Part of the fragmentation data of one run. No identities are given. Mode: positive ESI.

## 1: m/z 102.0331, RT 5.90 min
M/Z = 97.132, 97.030, 91.885, 89.105, 88.023, 82.020, 80.016, 79.019, 78.942
Abund = 25, 370, 24, 101, 1000, 109, 104, 544, 87

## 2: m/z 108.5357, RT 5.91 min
M/Z = 97.872, 97.023, 96.015, 93.000, 90.876, 87.003
Abund = 286, 132, 549, 209, 341, 1000

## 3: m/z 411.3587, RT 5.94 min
M/Z = 411.360, 397.018, 393.348, 377.321, 376.326, 348.319, 313.194, 267.189, 251.230, 194.149, 177.995, 139.149, 132.990, 123.117
Abund = 1000, 237, 254, 433, 272, 277, 228, 254, 272, 232, 326, 228, 245, 254

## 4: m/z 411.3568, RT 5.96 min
M/Z = 411.361, 376.325, 354.247, 351.145, 338.342, 329.118, 298.947, 247.222, 198.192, 194.036, 149.986, 136.073, 111.119, 81.017
Abund = 1000, 361, 222, 153, 175, 167, 156, 150, 161, 156, 206, 153, 192, 172

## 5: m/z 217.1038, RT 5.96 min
M/Z = 217.104, 212.133, 199.165, 197.021, 193.043, 177.014, 173.100, 160.992, 158.078, 157.008, 125.093, 121.994
Abund = 1000, 315, 267, 397, 493, 315, 349, 178, 301, 240, 62, 171

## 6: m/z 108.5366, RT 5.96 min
M/Z = 98.020, 97.027, 87.001, 81.938, 79.017, 77.996
Abund = 762, 984, 810, 905, 1000, 524

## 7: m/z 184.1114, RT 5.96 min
M/Z = 184.112, 181.101, 177.976, 173.072, 167.080, 162.005, 159.982, 143.996, 125.985, 124.041, 115.081, 101.950, 98.971, 84.963
Abund = 878, 732, 683, 841, 720, 1000, 683, 878, 720, 915, 744, 646, 927, 854

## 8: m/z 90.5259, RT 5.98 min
M/Z = 88.889, 88.023, 87.005, 79.019, 78.003
Abund = 64, 1000, 352, 599, 252

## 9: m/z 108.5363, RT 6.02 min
M/Z = 98.941, 98.512, 97.530, 97.515, 88.023, 87.004
Abund = 63, 1000, 116, 305, 374, 421

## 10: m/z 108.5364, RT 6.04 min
M/Z = 98.011, 87.003
Abund = 1000, 943

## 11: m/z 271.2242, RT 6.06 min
M/Z = 271.227, 258.032, 247.954, 236.215, 230.029, 229.071, 227.185, 213.174, 195.098, 179.161, 135.119, 119.082, 99.082, 97.988
Abund = 1000, 232, 226, 279, 305, 279, 268, 353, 237, 326, 247, 316, 332, 263

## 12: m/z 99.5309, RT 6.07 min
M/Z = 97.031, 96.005, 91.018, 88.024, 87.973, 82.017, 79.019
Abund = 1000, 320, 420, 540, 40, 227, 533

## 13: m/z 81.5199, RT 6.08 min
M/Z = 79.338, 79.289, 79.017
Abund = 475, 136, 1000

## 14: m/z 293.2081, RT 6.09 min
M/Z = 277.189, 271.980, 269.991, 262.181, 248.036, 232.924, 196.946, 191.182, 187.008, 185.096, 179.001, 161.095, 113.990, 111.117
Abund = 544, 544, 676, 794, 780, 632, 559, 662, 721, 544, 1000, 1000, 676, 530

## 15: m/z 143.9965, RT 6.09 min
M/Z = 143.999, 136.040, 131.959, 125.989, 121.969, 102.067, 102.030, 97.990, 84.959, 84.033
Abund = 427, 374, 847, 427, 420, 435, 374, 443, 1000, 435

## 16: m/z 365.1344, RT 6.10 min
M/Z = 365.132, 343.339, 341.930, 332.057, 323.240, 321.124, 314.017, 308.007, 299.236, 274.854, 254.101, 244.958, 233.091, 162.996
Abund = 1000, 457, 442, 481, 419, 465, 589, 597, 527, 434, 527, 426, 442, 450

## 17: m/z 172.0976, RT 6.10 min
M/Z = 172.101, 149.937, 144.000, 131.929, 117.091, 114.090, 103.075, 95.086, 87.045, 83.050
Abund = 1000, 500, 521, 521, 713, 479, 372, 627, 521, 575

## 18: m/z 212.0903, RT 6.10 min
M/Z = 212.093, 199.106, 195.103, 193.117, 186.112, 179.974, 177.073, 170.108, 165.068, 157.125, 149.067, 144.000, 125.984, 122.019
Abund = 606, 819, 511, 500, 532, 787, 638, 713, 564, 670, 1000, 862, 851, 681

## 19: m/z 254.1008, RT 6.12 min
M/Z = 254.101, 241.099, 239.143, 216.944, 213.014, 211.942, 196.090, 191.139, 180.959, 173.137, 172.096, 97.989, 95.051, 87.043
Abund = 519, 247, 174, 230, 166, 272, 230, 187, 264, 183, 1000, 230, 162, 251

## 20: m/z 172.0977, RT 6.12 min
M/Z = 172.099, 153.047, 131.933, 130.110, 126.997, 126.086, 113.022, 87.045
Abund = 614, 659, 1000, 477, 284, 352, 648, 512

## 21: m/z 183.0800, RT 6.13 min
M/Z = 166.115, 162.005, 160.976, 159.972, 143.998, 143.963, 142.982, 141.957, 139.999, 125.073, 113.966, 98.973, 97.969, 83.975
Abund = 702, 851, 582, 910, 717, 642, 747, 1000, 971, 761, 791, 582, 985, 731

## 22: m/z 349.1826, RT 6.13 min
M/Z = 349.177, 347.140, 319.072, 310.066, 301.058, 298.988, 289.068, 258.863, 234.078, 206.970, 199.019, 192.030, 174.104, 131.034
Abund = 1000, 461, 508, 377, 461, 431, 461, 369, 577, 477, 415, 369, 400, 377

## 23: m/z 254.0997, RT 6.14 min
M/Z = 254.100, 237.060, 230.047, 226.946, 195.098, 194.082, 193.925, 179.174, 174.106, 172.096, 141.086, 113.094, 101.062, 87.042
Abund = 1000, 134, 123, 134, 123, 127, 134, 141, 137, 436, 123, 139, 141, 175

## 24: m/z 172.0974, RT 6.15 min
M/Z = 172.095, 163.074, 163.057, 158.975, 148.979, 145.045, 125.995, 87.045
Abund = 735, 500, 691, 808, 853, 721, 1000, 838

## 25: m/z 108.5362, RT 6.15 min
M/Z = 98.018, 97.028, 87.004, 81.071
Abund = 516, 1000, 938, 984

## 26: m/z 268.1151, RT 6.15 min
M/Z = 266.250, 259.106, 251.060, 249.139, 233.234, 229.213, 212.146, 195.139, 186.111, 173.097, 172.096, 162.078, 156.098, 102.065
Abund = 560, 933, 667, 547, 626, 600, 787, 693, 640, 760, 880, 533, 1000, 640

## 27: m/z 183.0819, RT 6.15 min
M/Z = 183.080, 179.001, 161.974, 160.983, 159.969, 141.959, 127.050, 126.970, 117.981, 105.031, 101.976, 101.949, 101.063, 97.968
Abund = 491, 418, 482, 464, 1000, 945, 436, 727, 509, 664, 409, 509, 436, 900

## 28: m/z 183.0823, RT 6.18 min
M/Z = 165.099, 162.007, 159.967, 143.994, 143.960, 141.958, 139.123, 125.986, 113.962, 110.101, 105.030, 99.048, 97.987, 97.972
Abund = 414, 320, 453, 320, 320, 609, 367, 430, 422, 453, 320, 531, 273, 1000

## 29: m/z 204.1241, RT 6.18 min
M/Z = 192.041, 186.009, 176.114, 164.997, 163.107, 162.007, 159.977, 148.087, 145.928, 145.086, 144.993, 143.999, 127.095, 90.975
Abund = 504, 479, 461, 325, 282, 1000, 273, 727, 299, 393, 376, 376, 410, 436

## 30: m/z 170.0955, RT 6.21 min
M/Z = 170.094, 167.986, 161.052, 153.133, 152.077, 152.036, 151.071, 148.027, 137.070, 137.042, 128.020, 112.081, 108.965, 97.990
Abund = 1000, 188, 541, 300, 235, 253, 318, 94, 323, 406, 253, 347, 247, 441

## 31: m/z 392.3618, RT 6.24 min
M/Z = 392.364, 377.330, 351.376, 349.361, 349.314, 345.239, 317.316, 317.196, 303.956, 283.089, 275.167, 246.953, 150.093, 149.021
Abund = 1000, 198, 254, 198, 224, 221, 191, 191, 188, 217, 198, 195, 191, 342

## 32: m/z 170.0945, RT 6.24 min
M/Z = 170.096, 168.078, 134.943, 132.099, 131.976, 131.014, 130.010, 128.020, 125.108, 107.059, 88.957
Abund = 1000, 198, 205, 123, 216, 134, 179, 168, 224, 205, 220

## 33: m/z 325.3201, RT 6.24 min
M/Z = 325.325, 323.323, 303.201, 295.707, 279.202, 267.257, 258.058, 249.265, 241.111, 212.246, 194.876, 193.214, 178.016, 167.103
Abund = 1000, 478, 342, 577, 406, 541, 459, 487, 414, 369, 396, 423, 351, 378

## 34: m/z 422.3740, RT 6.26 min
M/Z = 422.376, 402.272, 395.348, 379.381, 377.325, 376.321, 373.052, 359.193, 358.313, 348.322, 292.252, 233.076, 213.096, 109.097
Abund = 1000, 403, 460, 403, 460, 792, 489, 468, 403, 460, 396, 417, 439, 425

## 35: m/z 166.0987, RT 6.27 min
M/Z = 166.099, 150.071, 144.018, 143.995, 138.112, 126.064, 126.024, 125.984, 125.085, 124.088, 123.062, 120.083, 109.064, 84.959
Abund = 1000, 333, 228, 309, 364, 253, 321, 457, 475, 290, 284, 469, 309, 271

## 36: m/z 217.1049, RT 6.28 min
M/Z = 217.105, 215.062, 199.053, 176.003, 160.989, 158.962, 158.077, 152.942, 151.972, 142.049, 136.073, 134.890, 116.929, 76.040
Abund = 1000, 187, 244, 240, 231, 173, 164, 222, 169, 160, 213, 271, 156, 156

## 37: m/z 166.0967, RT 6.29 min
M/Z = 166.096, 154.040, 149.030, 145.045, 143.994, 134.049, 126.086, 125.985, 125.072, 124.104, 124.084, 105.033, 102.977, 84.960
Abund = 1000, 333, 280, 447, 333, 353, 500, 340, 373, 367, 340, 253, 293, 307

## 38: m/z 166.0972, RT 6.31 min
M/Z = 166.099, 162.010, 153.993, 152.819, 147.088, 144.003, 126.976, 125.989, 125.080, 124.088, 102.966, 84.959
Abund = 1000, 382, 529, 127, 422, 431, 431, 461, 598, 745, 333, 579

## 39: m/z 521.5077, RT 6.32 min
M/Z = 509.758, 507.505, 500.980, 498.498, 489.503, 431.144, 380.143, 365.126, 340.945, 289.924, 267.123, 229.931, 143.084, 142.063
Abund = 521, 410, 496, 1000, 513, 461, 410, 393, 385, 470, 444, 530, 419, 393

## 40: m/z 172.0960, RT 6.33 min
M/Z = 172.094, 155.138, 114.093, 97.990, 85.077
Abund = 1000, 633, 772, 785, 203

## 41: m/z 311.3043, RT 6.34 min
M/Z = 311.306, 288.105, 280.945, 272.798, 271.122, 268.301, 254.108, 192.993, 177.046, 172.105, 150.025, 149.022, 101.075, 91.052
Abund = 742, 450, 658, 450, 408, 492, 508, 375, 550, 542, 375, 908, 475, 1000

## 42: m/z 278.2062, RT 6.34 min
M/Z = 255.090, 254.100, 239.037, 220.998, 220.933, 220.165, 219.166, 219.143, 207.059, 205.087, 203.144, 161.916, 149.024, 130.076
Abund = 547, 573, 410, 410, 376, 547, 897, 402, 299, 479, 333, 513, 1000, 470

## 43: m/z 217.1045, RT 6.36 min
M/Z = 217.104, 213.976, 195.031, 193.004, 186.036, 176.994, 159.914, 157.085, 149.886, 149.050, 147.991, 108.055, 91.054, 89.036
Abund = 1000, 211, 39, 136, 123, 189, 254, 136, 298, 184, 180, 237, 206, 202

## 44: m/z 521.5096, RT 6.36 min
M/Z = 511.021, 507.495, 498.490, 490.261, 465.125, 444.762, 388.970, 387.114, 358.211, 276.091, 268.116, 242.989, 188.083, 177.012
Abund = 602, 469, 1000, 653, 510, 704, 673, 479, 735, 479, 510, 643, 571, 592

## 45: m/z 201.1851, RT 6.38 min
M/Z = 194.942, 183.140, 179.105, 172.090, 170.072, 157.934, 143.995, 142.977, 117.092, 103.073, 103.057, 89.058, 84.960, 80.962
Abund = 609, 728, 554, 674, 554, 804, 1000, 620, 565, 707, 696, 663, 707, 848

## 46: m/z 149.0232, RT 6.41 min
M/Z = 149.022, 121.030
Abund = 1000, 134

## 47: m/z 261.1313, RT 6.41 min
M/Z = 261.133, 247.951, 225.081, 221.954, 220.030, 219.994, 217.146, 207.921, 203.039, 202.125, 198.999, 161.085, 135.080, 85.095
Abund = 1000, 129, 138, 112, 124, 118, 112, 124, 155, 160, 124, 155, 135, 163

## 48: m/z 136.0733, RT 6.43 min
M/Z = 136.076, 121.078, 94.063, 75.057
Abund = 1000, 270, 254, 402

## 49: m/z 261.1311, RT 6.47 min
M/Z = 261.132, 253.226, 252.926, 225.060, 219.149, 186.117, 184.094, 173.093, 165.006, 156.951, 143.994, 113.028, 101.005
Abund = 1000, 182, 94, 141, 123, 72, 302, 208, 129, 123, 120, 135, 160

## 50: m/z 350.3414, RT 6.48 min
M/Z = 350.339, 332.206, 326.135, 317.129, 311.156, 307.878, 268.816, 258.067, 197.013, 167.036, 165.900, 133.065, 129.019, 89.064
Abund = 1000, 185, 150, 174, 191, 150, 174, 179, 156, 171, 159, 162, 162, 221

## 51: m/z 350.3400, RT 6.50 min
M/Z = 350.342, 334.140, 330.068, 321.327, 308.245, 303.304, 293.261, 254.985, 196.163, 179.180, 171.121, 135.117, 127.080, 95.088
Abund = 1000, 189, 197, 123, 157, 118, 184, 118, 115, 121, 199, 160, 150, 150

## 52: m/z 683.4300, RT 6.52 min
M/Z = 683.431, 662.442, 642.665, 637.354, 597.322, 595.258, 594.856, 544.222, 495.261, 470.284, 437.131, 430.868, 341.052, 246.885
Abund = 1000, 211, 215, 189, 206, 215, 193, 211, 202, 197, 241, 303, 197, 202

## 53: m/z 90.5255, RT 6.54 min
M/Z = 90.528, 88.526, 88.022, 79.292, 79.019
Abund = 703, 938, 1000, 391, 938

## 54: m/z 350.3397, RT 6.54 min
M/Z = 350.341, 339.215, 327.167, 296.333, 283.036, 273.080, 199.230, 172.972, 170.962, 147.112, 139.149, 111.117, 109.100, 93.071
Abund = 1000, 217, 258, 321, 226, 231, 258, 213, 240, 208, 290, 249, 262, 231

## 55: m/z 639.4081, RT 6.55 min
M/Z = 639.407, 637.551, 633.425, 595.122, 546.846, 516.311, 443.196, 407.658, 391.193, 365.132, 347.167, 295.096, 252.824, 250.110
Abund = 1000, 397, 456, 448, 618, 404, 463, 500, 456, 463, 471, 368, 412, 427

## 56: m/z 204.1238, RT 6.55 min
M/Z = 204.125, 200.779, 162.006, 149.021, 144.034, 143.997, 143.898, 111.117, 98.987, 84.960, 75.883
Abund = 312, 183, 1000, 440, 560, 532, 257, 440, 449, 404, 404

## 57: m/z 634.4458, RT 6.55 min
M/Z = 634.444, 631.410, 504.753, 485.365, 474.199, 446.076, 352.245, 329.155, 298.964, 291.247, 291.237, 219.078, 184.018, 177.115
Abund = 1000, 510, 583, 615, 698, 531, 500, 500, 594, 927, 510, 521, 500, 542

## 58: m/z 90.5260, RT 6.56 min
M/Z = 90.524, 88.522, 88.438, 88.371, 88.244, 88.021, 87.785, 79.018
Abund = 415, 265, 60, 115, 185, 1000, 50, 635

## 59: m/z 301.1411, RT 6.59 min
M/Z = 301.142, 299.263, 283.176, 282.250, 281.245, 264.259, 260.164, 235.233, 218.928, 197.002, 149.130, 143.110, 125.033, 87.042
Abund = 1000, 332, 345, 173, 195, 309, 250, 223, 205, 268, 173, 245, 214, 245

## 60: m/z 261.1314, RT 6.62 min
M/Z = 261.129, 231.276, 228.019, 227.006, 200.883, 198.840, 197.105, 174.093, 170.038, 158.084, 148.992, 123.077, 109.104, 95.086
Abund = 1000, 252, 160, 177, 210, 273, 281, 235, 252, 240, 185, 130, 177, 231

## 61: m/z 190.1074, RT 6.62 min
M/Z = 190.110, 180.120, 180.059, 173.093, 167.978, 167.955, 167.159, 150.942, 149.940, 137.986, 130.082, 107.059, 106.054, 87.044
Abund = 1000, 145, 211, 203, 70, 169, 186, 149, 219, 190, 157, 198, 236, 248

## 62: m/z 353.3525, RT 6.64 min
M/Z = 353.353, 351.350, 333.109, 332.311, 331.303, 319.047, 313.286, 308.308, 289.142, 277.054, 266.237, 261.265, 231.137, 140.108
Abund = 1000, 308, 195, 341, 305, 179, 279, 169, 234, 201, 166, 159, 156, 214

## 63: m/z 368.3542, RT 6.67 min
M/Z = 368.352, 366.145, 350.347, 341.239, 308.329, 263.245, 254.125, 254.094, 253.147, 230.138, 131.103, 123.119, 95.084, 89.060
Abund = 1000, 345, 445, 445, 250, 295, 280, 260, 250, 245, 310, 260, 290, 330

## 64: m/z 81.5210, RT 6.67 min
M/Z = 79.018
Abund = 1000

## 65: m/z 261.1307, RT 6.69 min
M/Z = 261.133, 259.123, 245.223, 244.112, 221.057, 215.048, 209.840, 187.122, 186.106
Abund = 1000, 172, 85, 149, 190, 152, 172, 132, 91

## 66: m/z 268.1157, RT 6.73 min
M/Z = 268.113, 257.091, 227.200, 221.143, 208.096, 203.146, 194.132, 194.077, 186.111, 179.174, 173.108, 172.096, 100.076, 82.028
Abund = 1000, 382, 335, 450, 319, 298, 309, 403, 869, 314, 335, 513, 304, 356

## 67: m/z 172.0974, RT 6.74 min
M/Z = 154.997, 146.960, 130.062, 112.079, 98.101, 94.061, 91.060
Abund = 760, 268, 648, 634, 747, 1000, 296

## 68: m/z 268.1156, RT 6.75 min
M/Z = 268.116, 249.145, 240.211, 224.157, 209.195, 206.896, 187.115, 186.114, 184.061, 176.219, 172.097, 100.967, 85.104, 83.086
Abund = 1000, 200, 218, 250, 250, 227, 209, 873, 218, 191, 214, 209, 336, 318

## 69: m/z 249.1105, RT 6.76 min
M/Z = 249.113, 208.107, 206.933, 206.261, 192.140, 174.028, 136.075, 101.059, 97.990
Abund = 1000, 328, 481, 183, 260, 122, 809, 336, 481

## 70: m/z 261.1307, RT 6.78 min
M/Z = 261.132, 255.922, 243.209, 232.991, 221.110, 209.155, 202.948, 200.205, 189.080, 187.051, 176.098, 169.088, 168.109, 99.078
Abund = 1000, 200, 217, 328, 200, 319, 179, 183, 230, 221, 238, 200, 213, 238

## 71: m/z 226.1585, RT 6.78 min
M/Z = 226.156, 223.146, 207.133, 191.144, 186.190, 183.983, 165.063, 149.070, 144.118, 123.124, 107.967, 102.975, 99.042, 85.101
Abund = 1000, 523, 371, 364, 439, 439, 417, 447, 538, 424, 424, 402, 341, 523

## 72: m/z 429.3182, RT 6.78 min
M/Z = 429.320, 427.308, 400.186, 379.760, 372.219, 340.266, 324.325, 311.306, 274.218, 264.091, 217.213, 172.103, 172.014, 139.046
Abund = 1000, 390, 397, 412, 316, 559, 331, 353, 302, 346, 500, 302, 331, 463

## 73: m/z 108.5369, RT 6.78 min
M/Z = 100.124, 99.472, 99.244, 98.574, 98.510, 97.511, 89.503
Abund = 268, 352, 99, 113, 1000, 423, 282

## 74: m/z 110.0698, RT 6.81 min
M/Z = 110.074, 99.040, 99.015, 88.022, 87.002, 79.018
Abund = 1000, 250, 984, 875, 750, 797

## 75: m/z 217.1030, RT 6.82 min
M/Z = 217.103, 215.033, 202.065, 175.126, 173.066, 158.084, 156.155, 140.996, 136.997, 116.073, 112.043
Abund = 1000, 192, 508, 223, 346, 346, 354, 569, 400, 431, 338

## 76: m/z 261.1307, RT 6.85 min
M/Z = 261.131, 242.196, 242.116, 238.117, 238.031, 228.076, 221.951, 220.000, 200.123, 200.010, 179.015, 169.093, 148.032, 143.999
Abund = 1000, 194, 163, 143, 143, 248, 178, 147, 186, 171, 236, 128, 310, 194

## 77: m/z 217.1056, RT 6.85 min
M/Z = 217.104, 206.033, 198.047, 176.996, 148.085, 133.966
Abund = 1000, 163, 120, 120, 203, 136

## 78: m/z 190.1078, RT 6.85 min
M/Z = 172.951, 172.095, 167.959, 151.035, 149.944, 149.106, 149.069, 144.990, 131.091, 130.087, 130.062, 122.069, 88.046, 87.042
Abund = 276, 269, 478, 224, 388, 246, 440, 403, 671, 1000, 425, 343, 403, 493

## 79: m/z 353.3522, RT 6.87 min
M/Z = 353.356, 332.304, 331.301, 320.220, 313.285, 313.199, 310.343, 279.152, 230.877, 227.206, 218.825, 216.912, 172.090, 121.107
Abund = 1000, 355, 511, 270, 267, 237, 248, 226, 237, 219, 233, 204, 219, 207

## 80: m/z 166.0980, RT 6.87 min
M/Z = 166.095, 156.045, 146.077, 144.001, 125.982, 125.089, 125.070, 124.086, 123.117, 107.062, 90.984
Abund = 1000, 227, 283, 203, 195, 207, 163, 406, 251, 251, 195

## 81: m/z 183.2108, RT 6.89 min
M/Z = 178.993, 177.984, 160.977, 141.962, 140.096, 137.067, 125.986, 125.084, 124.035, 116.968, 106.035, 105.034, 101.936, 82.026
Abund = 427, 496, 402, 402, 461, 427, 393, 470, 504, 376, 598, 1000, 487, 564

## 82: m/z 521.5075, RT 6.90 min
M/Z = 507.517, 498.483, 481.308, 460.156, 424.168, 411.259, 365.046, 331.142, 325.959, 286.165, 247.132, 244.147, 239.051, 176.061
Abund = 829, 586, 843, 586, 714, 600, 600, 743, 757, 614, 1000, 571, 829, 643

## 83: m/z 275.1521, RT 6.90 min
M/Z = 275.151, 251.133, 250.060, 236.017, 226.093, 217.090, 212.020, 200.027, 190.952, 167.147, 158.076, 131.069, 115.960, 97.105
Abund = 556, 522, 733, 833, 633, 1000, 500, 467, 567, 600, 433, 745, 733, 656

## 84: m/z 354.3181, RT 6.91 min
M/Z = 354.322, 332.311, 331.302, 313.288, 298.336, 295.198, 282.996, 242.163, 194.130, 147.114, 123.119, 113.078, 97.097, 89.045
Abund = 1000, 341, 497, 736, 317, 335, 461, 305, 347, 377, 317, 353, 311, 329

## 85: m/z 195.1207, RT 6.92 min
M/Z = 185.039, 180.906, 178.074, 175.105, 167.072, 153.114, 145.010, 136.935, 136.072, 133.082, 110.975, 107.068, 89.062
Abund = 321, 297, 212, 297, 194, 182, 267, 194, 1000, 436, 333, 297, 267

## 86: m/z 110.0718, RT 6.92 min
M/Z = 110.074, 105.018, 99.011, 98.016, 97.030, 88.024, 77.000
Abund = 1000, 216, 410, 338, 547, 417, 381

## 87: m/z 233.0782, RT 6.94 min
M/Z = 233.076, 212.203, 209.990, 198.963, 193.095, 189.121, 179.089, 175.063, 174.109, 172.975, 172.131, 172.097, 159.078, 150.949
Abund = 1000, 166, 201, 162, 201, 188, 185, 166, 146, 159, 185, 341, 227, 159

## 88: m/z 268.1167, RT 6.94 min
M/Z = 268.118, 252.079, 215.147, 212.146, 188.924, 186.116, 185.012, 182.004, 172.093, 123.117, 101.058, 100.975, 87.040, 83.083
Abund = 1000, 195, 237, 269, 187, 980, 261, 206, 358, 253, 206, 292, 198, 191

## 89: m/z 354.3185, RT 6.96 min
M/Z = 354.323, 332.305, 331.302, 309.300, 281.743, 263.245, 129.069, 121.098, 111.067, 103.076, 101.073, 101.043, 81.030, 77.009
Abund = 1000, 252, 945, 217, 240, 264, 244, 228, 236, 260, 268, 236, 244, 244

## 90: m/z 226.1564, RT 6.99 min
M/Z = 212.148, 208.145, 203.138, 185.919, 185.191, 178.061, 167.036, 144.993, 144.101, 127.113, 120.085, 114.090, 110.088, 80.947
Abund = 754, 853, 918, 771, 672, 804, 623, 853, 918, 787, 607, 1000, 722, 722

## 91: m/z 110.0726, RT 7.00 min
M/Z = 110.074, 99.090, 99.012, 98.013, 97.993, 93.128, 87.004
Abund = 1000, 137, 706, 431, 333, 33, 869

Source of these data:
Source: Homo sapiens
MS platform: maXis (Bruker Daltonics maXis series)
Preparation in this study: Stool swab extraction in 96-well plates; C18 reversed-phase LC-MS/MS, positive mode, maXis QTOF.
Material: human stool
Study: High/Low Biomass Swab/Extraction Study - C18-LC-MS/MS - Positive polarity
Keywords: HighBiomass, LowBiomass
MassIVE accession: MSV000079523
